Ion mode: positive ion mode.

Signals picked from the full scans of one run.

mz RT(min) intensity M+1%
162.102 8.35 5.1e3 -
229.139 8.35 1.2e4 -
372.293 8.35 6.0e3 20
280.098 8.35 5.0e3 -
437.190 8.36 4.8e3 -
781.545 8.36 4.3e3 -
704.521 8.36 5.2e3 -
357.137 8.37 8.6e3 -
312.090 8.37 6.7e3 19
341.303 8.37 1.2e4 21
236.070 8.37 7.2e3 18
136.021 8.38 6.6e3 -
633.148 8.39 6.0e3 57
686.436 8.41 7.7e3 -
236.073 8.41 6.4e3 -
685.433 8.43 1.7e4 -
299.138 8.43 5.3e3 -
522.598 8.43 1.1e4 38
607.387 8.43 4.3e3 -
820.609 8.43 4.2e3 -
522.593 8.44 1.2e4 38
118.122 8.44 8.4e3 -
149.082 8.44 6.0e3 -
708.508 8.45 3.3e4 -
663.451 8.45 2.9e4 -
406.264 8.45 7.4e3 -
776.582 8.45 6.9e3 38
229.139 8.45 1.2e4 -
781.542 8.45 5.5e3 -
709.509 8.46 1.4e4 27
732.556 8.47 1.5e4 35
248.055 8.47 4.4e3 22
229.142 8.47 1.1e4 -
737.514 8.47 5.5e3 43
688.533 8.48 2.0e4 38
693.488 8.49 1.0e4 37
644.507 8.50 2.3e4 39
284.296 8.51 2.1e4 -
316.933 8.51 9.7e3 -
167.992 8.51 8.0e3 -
280.095 8.51 7.3e3 -
366.371 8.51 6.2e3 -
382.317 8.51 5.0e3 -
649.462 8.51 1.8e4 36
247.167 8.51 6.5e3 16
605.436 8.52 3.6e4 30
600.482 8.52 2.8e4 31
556.456 8.52 2.2e4 30
229.142 8.52 1.2e4 -
584.487 8.52 9.1e3 38
359.240 8.52 8.0e3 -
686.438 8.52 5.5e3 -
628.508 8.52 4.9e3 -
471.331 8.52 4.4e3 -
540.461 8.52 1.1e4 35
472.360 8.52 5.8e3 -
628.515 8.52 5.1e3 43
473.359 8.53 1.8e4 24
118.122 8.53 8.4e3 -
512.428 8.53 7.6e3 35
229.139 8.54 1.1e4 -
166.105 8.57 9.0e3 -
236.070 8.58 6.8e3 -
280.098 8.58 5.1e3 -
149.023 8.59 1.5e4 -
429.240 8.59 1.0e4 25
413.632 8.59 4.9e3 -
121.027 8.59 4.6e3 -
167.033 8.59 4.2e3 -
165.112 8.61 5.4e3 -
261.130 8.63 1.2e4 -
248.055 8.63 4.8e3 -
236.073 8.63 6.4e3 -
220.023 8.64 6.9e3 -
669.415 8.64 4.2e3 -
830.564 8.65 2.0e4 44
828.552 8.65 7.0e3 48
550.627 8.66 7.4e3 42
234.040 8.66 2.3e4 -
459.302 8.66 9.2e3 30
403.235 8.66 4.8e3 29
504.359 8.66 4.3e3 32
481.282 8.67 6.4e3 29
760.587 8.69 4.5e3 -
229.139 8.71 9.9e3 -
149.082 8.73 5.4e3 -
247.167 8.73 4.2e3 -
303.303 8.75 4.3e3 28
321.315 8.75 2.4e4 19
338.673 8.75 1.1e4 8
248.055 8.75 4.4e3 19
312.327 8.83 1.5e4 23
220.026 8.84 6.1e3 -
236.070 8.85 4.4e3 -
137.109 8.85 4.1e3 -
441.296 8.86 9.6e3 29
419.318 8.86 4.4e3 30
520.508 8.90 2.1e4 35
560.500 8.91 1.5e4 38
229.139 8.91 7.8e3 -
